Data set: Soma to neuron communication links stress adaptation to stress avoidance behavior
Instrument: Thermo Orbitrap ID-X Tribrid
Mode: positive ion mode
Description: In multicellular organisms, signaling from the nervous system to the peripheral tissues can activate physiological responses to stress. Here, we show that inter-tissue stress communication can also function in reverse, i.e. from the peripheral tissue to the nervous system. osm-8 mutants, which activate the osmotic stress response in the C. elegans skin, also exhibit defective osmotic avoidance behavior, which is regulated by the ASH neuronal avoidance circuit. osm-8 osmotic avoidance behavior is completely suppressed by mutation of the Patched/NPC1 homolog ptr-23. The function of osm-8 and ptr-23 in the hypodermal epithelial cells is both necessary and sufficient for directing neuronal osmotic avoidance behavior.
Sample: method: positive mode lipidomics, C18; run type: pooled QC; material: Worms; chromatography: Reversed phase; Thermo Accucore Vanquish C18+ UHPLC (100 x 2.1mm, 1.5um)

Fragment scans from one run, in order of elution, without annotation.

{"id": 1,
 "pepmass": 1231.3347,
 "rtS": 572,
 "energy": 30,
 "peaks": [[146.9821,405],[369.3687,114],[422.7651,117],[645.4858,1000],[646.4905,154],[769.4765,478],[828.5528,321],[829.5593,182]]}

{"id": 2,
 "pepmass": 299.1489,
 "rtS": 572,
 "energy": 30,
 "peaks": [[52.7672,846],[57.3763,815],[84.0012,975],[92.4960,837],[141.4258,844],[202.1870,889],[234.7146,863],[272.4463,1000]]}

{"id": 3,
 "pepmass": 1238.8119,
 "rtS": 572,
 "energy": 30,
 "peaks": [[163.0145,139],[184.0730,1000],[363.9855,114],[447.8694,105],[504.3477,346],[505.3489,197],[524.3141,656],[525.3122,298],[837.1705,112],[1016.2719,106]]}

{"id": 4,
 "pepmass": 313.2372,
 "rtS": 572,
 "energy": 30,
 "peaks": [[64.4058,869],[73.5807,1000],[96.4599,961],[98.0707,941],[105.8937,813],[108.9128,823]]}

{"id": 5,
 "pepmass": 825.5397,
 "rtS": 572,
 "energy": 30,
 "peaks": [[181.0269,247],[184.0737,535],[242.0264,196],[341.1746,304],[472.5067,197],[504.3461,641],[524.3173,1000],[589.6130,222],[755.0609,228]]}

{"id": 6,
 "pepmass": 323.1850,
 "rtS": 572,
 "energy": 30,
 "peaks": [[54.7838,828],[56.5706,1000],[68.5682,827]]}

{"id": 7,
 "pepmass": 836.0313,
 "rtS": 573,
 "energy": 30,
 "peaks": [[90.9439,167],[184.0737,1000],[185.0763,168],[360.7507,192],[504.3467,498],[505.3490,206],[524.3189,818],[525.3177,350],[784.9642,181]]}

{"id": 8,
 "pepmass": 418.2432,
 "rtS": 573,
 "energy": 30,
 "peaks": [[67.0508,769],[103.0211,1000],[190.0834,848],[219.0989,921],[225.1623,750],[242.0081,820]]}

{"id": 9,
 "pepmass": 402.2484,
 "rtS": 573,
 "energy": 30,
 "peaks": [[51.6709,946],[64.7601,864],[186.2879,923],[213.4489,1000],[345.3101,973]]}

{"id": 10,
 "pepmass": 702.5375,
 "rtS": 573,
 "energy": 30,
 "peaks": [[89.0598,504],[184.0735,1000],[198.7771,275],[546.2974,325],[624.1673,296]]}

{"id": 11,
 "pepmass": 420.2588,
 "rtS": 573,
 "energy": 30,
 "peaks": [[53.4652,858],[86.5289,889],[142.4169,841],[390.5637,1000]]}

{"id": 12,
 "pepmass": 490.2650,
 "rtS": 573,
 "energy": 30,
 "peaks": [[98.1707,896],[185.3268,1000],[400.3248,729]]}
